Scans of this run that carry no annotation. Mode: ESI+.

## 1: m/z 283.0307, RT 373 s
[270.9583,8]
[268.9785,100]
[266.9990,10]
[265.1430,4]
[247.1324,3]
[223.1675,3]
[205.1225,2]
[163.1125,3]
[159.1170,3]
[139.0754,3]
[123.0808,3]
[121.1017,2]
[99.0446,3]
[97.0652,3]
[93.0705,3]
[85.0654,3]
[81.0705,6]
[80.9485,2]

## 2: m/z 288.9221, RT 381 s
[271.1683,3]
[271.1337,3]
[243.1378,3]
[243.1007,2]
[229.1229,3]
[220.9553,3]
[220.9348,34]
[211.1121,3]
[207.0995,4]
[191.1064,2]
[151.0755,2]
[135.0803,2]
[115.0756,2]
[109.0652,2]
[97.0652,3]
[95.0860,2]
[90.9772,100]
[85.0652,3]

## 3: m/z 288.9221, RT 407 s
[271.1672,3]
[271.1332,9]
[243.1377,3]
[231.0966,10]
[220.9347,38]
[201.1286,4]
[163.1122,3]
[159.1172,3]
[145.1012,4]
[135.0801,3]
[133.1010,4]
[133.0653,3]
[107.0859,5]
[105.0701,3]
[97.0649,3]
[95.0858,4]
[90.9772,100]
[81.0705,4]

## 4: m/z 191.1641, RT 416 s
[113.0794,4]
[112.0760,4]
[106.0372,100]
[105.0339,78]
[96.0530,3]
[95.0496,4]
[84.0814,2]

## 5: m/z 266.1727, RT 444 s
[249.1488,30]
[248.1647,31]
[224.1067,67]
[195.0922,79]
[173.0229,50]
[119.0607,100]
[114.0924,32]
[97.0647,34]
[93.0707,29]
[87.0446,38]

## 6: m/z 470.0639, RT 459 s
[435.0257,3]
[420.9753,8]
[418.9953,100]
[417.0161,66]
[404.9453,13]
[402.9643,21]
[400.9870,9]
[344.9754,4]
[320.8489,3]
[197.8483,2]
[161.0957,3]
[133.0863,4]
[119.0580,2]
[109.1002,3]
[96.9598,2]
[91.0553,2]
[80.9659,2]

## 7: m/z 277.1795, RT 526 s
[277.1784,100]
[259.1692,10]
[259.1338,5]
[235.1693,56]
[231.1376,4]
[217.1223,3]
[179.1067,7]
[171.1380,27]
[161.0960,5]
[145.1010,4]
[137.0599,3]
[133.1010,4]
[121.1011,4]
[119.0855,4]
[107.0859,5]
[95.0860,4]
[93.0703,4]
[81.0704,3]

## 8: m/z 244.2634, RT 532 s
[244.2636,100]
[229.0647,1]
[227.0844,30]
[226.2536,1]
[226.1812,4]
[226.0780,1]
[212.0607,2]
[211.0565,1]
[209.1537,1]
[198.1357,1]
[180.1744,1]
[163.1475,1]
[121.1012,1]
[97.1018,1]
[95.0860,1]
[93.0706,1]
[85.1018,5]
[81.0706,1]

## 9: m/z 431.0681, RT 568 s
[415.0368,18]
[399.0055,2]
[367.9930,1]
[362.9872,1]
[344.9766,100]
[326.9653,4]
[167.0555,2]
[149.0453,1]
[114.0737,2]
[93.0372,4]
[91.0579,86]
[75.0268,2]

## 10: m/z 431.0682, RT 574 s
[431.0651,1]
[415.0369,17]
[399.0061,2]
[385.1383,1]
[367.9929,2]
[362.9863,1]
[344.9766,100]
[326.9648,3]
[167.0558,2]
[114.0736,2]
[93.0372,4]
[91.0580,86]
[75.0267,2]

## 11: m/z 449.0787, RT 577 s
[433.0479,3]
[418.9944,4]
[415.0367,32]
[399.0058,2]
[359.0291,7]
[344.9765,100]
[326.9668,4]
[227.0216,2]
[225.0428,11]
[223.0634,10]
[114.0739,2]
[107.0863,2]
[95.0862,3]
[93.0705,3]
[93.0372,3]
[91.0579,78]
[85.0653,2]
[81.0706,2]

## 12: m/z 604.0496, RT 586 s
[569.0090,3]
[552.9815,19]
[551.0020,59]
[538.9290,2]
[536.9492,11]
[534.9703,100]
[520.9207,8]
[518.9359,8]
[460.9521,8]
[165.0925,2]
[151.1120,3]
[149.0236,4]
[135.0805,2]
[133.1010,3]
[125.0964,3]
[109.1017,2]
[107.0863,3]
[89.0603,2]

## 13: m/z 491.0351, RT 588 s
[475.0038,15]
[458.9722,4]
[418.9935,2]
[315.1566,1]
[164.1075,2]
[149.0968,2]
[137.0965,2]
[133.1019,1]
[114.0739,4]
[109.1017,2]
[107.0860,2]
[93.0704,2]
[93.0373,5]
[91.0580,100]
[86.0972,5]
[85.0653,2]
[81.0706,2]
[75.0267,2]

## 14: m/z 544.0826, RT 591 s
[493.0156,6]
[491.0348,36]
[476.9830,2]
[475.0034,50]
[460.9513,4]
[458.9719,4]
[418.9949,6]
[184.0734,34]
[151.1120,2]
[149.0602,2]
[114.0736,3]
[109.1016,2]
[107.0861,2]
[93.0704,3]
[93.0371,4]
[91.0579,100]
[86.0971,4]
[75.0266,2]

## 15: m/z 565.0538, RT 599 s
[549.0211,10]
[547.3735,2]
[532.9884,2]
[478.9620,40]
[477.0004,2]
[460.9514,89]
[344.9759,3]
[225.0429,4]
[177.1130,2]
[167.0555,68]
[149.0450,40]
[135.0812,2]
[114.0740,3]
[107.0863,2]
[93.0374,4]
[91.0579,100]
[89.0604,3]
[75.0268,2]

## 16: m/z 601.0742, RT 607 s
[549.0232,7]
[478.9611,8]
[460.9510,18]
[435.0275,5]
[418.9952,100]
[417.0161,77]
[402.9647,23]
[400.9848,12]
[361.0081,13]
[346.9548,10]
[344.9768,16]
[299.0619,34]
[227.0226,6]
[225.0429,26]
[223.0639,27]
[167.0554,11]
[149.0449,7]
[91.0579,30]

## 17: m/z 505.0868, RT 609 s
[489.0558,3]
[418.9953,100]
[402.9641,18]
[400.9844,14]
[347.2430,2]
[344.9764,2]
[299.0616,3]
[167.0555,28]
[165.1105,3]
[164.1070,6]
[149.0449,20]
[114.0739,1]
[93.0370,1]
[91.0579,39]
[75.0268,1]

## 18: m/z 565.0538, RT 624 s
[549.0227,11]
[532.9937,2]
[478.9621,47]
[460.9515,96]
[344.9781,2]
[225.0427,4]
[210.1848,1]
[167.0555,70]
[154.1226,1]
[149.0450,42]
[114.0737,3]
[107.0860,1]
[95.0860,1]
[93.0705,1]
[93.0371,5]
[91.0580,100]
[89.0604,2]
[75.0267,3]

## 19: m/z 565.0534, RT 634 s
[549.0236,10]
[478.9622,44]
[460.9515,89]
[344.9763,3]
[225.0418,4]
[172.1335,2]
[167.0555,71]
[154.1229,2]
[151.1114,1]
[149.0450,42]
[114.0740,4]
[109.1016,2]
[107.0859,2]
[93.0705,3]
[93.0372,4]
[91.0580,100]
[89.0604,2]
[75.0268,3]

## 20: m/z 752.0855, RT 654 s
[683.0083,67]
[612.9477,28]
[608.9889,8]
[594.9371,68]
[478.9631,10]
[460.9515,23]
[418.9949,49]
[417.0159,31]
[415.0366,17]
[402.9638,11]
[344.9765,34]
[299.0620,24]
[227.0225,10]
[225.0428,34]
[223.0637,20]
[167.0555,61]
[149.0450,41]
[91.0579,100]

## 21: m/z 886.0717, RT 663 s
[816.9905,22]
[728.9230,28]
[612.9462,9]
[594.9331,13]
[534.9704,22]
[460.9499,15]
[418.9947,52]
[417.0164,20]
[402.9639,13]
[359.0285,12]
[344.9768,43]
[299.0625,18]
[227.0213,9]
[225.0429,47]
[223.0634,25]
[167.0556,30]
[149.0449,37]
[91.0578,100]

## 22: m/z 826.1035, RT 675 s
[757.0222,14]
[686.9641,11]
[668.9569,58]
[594.9362,8]
[552.9815,15]
[534.9712,45]
[418.9955,26]
[359.0294,14]
[344.9769,33]
[299.0619,45]
[285.0095,8]
[239.0955,13]
[227.0224,8]
[225.0424,46]
[223.0634,37]
[167.0555,87]
[149.0450,56]
[91.0580,100]

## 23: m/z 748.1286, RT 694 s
[608.9913,16]
[534.9700,11]
[491.0366,14]
[475.0040,15]
[418.9968,11]
[299.0615,100]
[299.0279,7]
[297.0824,8]
[283.0300,10]
[281.0507,14]
[239.0948,11]
[227.0226,6]
[225.0426,35]
[223.0632,31]
[167.0554,31]
[163.0757,10]
[149.0450,23]
[91.0579,65]

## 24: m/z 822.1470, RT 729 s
[612.9477,7]
[608.9904,7]
[594.9354,13]
[534.9703,6]
[489.0546,9]
[460.9536,16]
[418.9954,42]
[415.0375,39]
[359.0298,19]
[357.0520,7]
[344.9762,44]
[299.0616,28]
[239.0953,25]
[225.0437,13]
[221.0853,9]
[167.0554,60]
[149.0450,39]
[91.0579,100]

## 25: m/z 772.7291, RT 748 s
[491.4571,13]
[474.4316,6]
[229.1974,2]
[228.1970,3]
[227.2122,18]
[211.1904,2]
[210.1854,100]
[107.9299,1]
[95.0861,2]
[89.0607,1]
[81.0705,2]

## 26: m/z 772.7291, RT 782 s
[697.7298,1]
[503.1587,1]
[491.4579,13]
[474.4297,6]
[445.2506,1]
[296.7682,1]
[265.0015,1]
[251.1235,1]
[228.1966,3]
[227.2115,19]
[210.1853,100]
[184.0737,1]
[160.1291,1]
[97.1017,1]
[95.0860,3]
[94.0862,1]
[81.0706,1]

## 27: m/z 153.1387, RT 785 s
[153.1387,100]
[140.9754,4]
[135.9702,7]
[130.0169,10]
[129.9791,3]
[118.9676,2]
[117.9599,14]
[112.0185,3]
[111.9687,12]
[107.0012,4]
[102.0223,6]
[101.0118,7]
[100.0146,4]
[98.0077,14]
[89.0025,29]
[88.9530,2]
[88.0047,2]
[79.9971,2]

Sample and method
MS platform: Q Exactive
Study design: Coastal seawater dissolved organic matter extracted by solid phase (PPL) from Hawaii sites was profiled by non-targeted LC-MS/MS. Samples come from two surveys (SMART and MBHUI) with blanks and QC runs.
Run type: blank
Dataset: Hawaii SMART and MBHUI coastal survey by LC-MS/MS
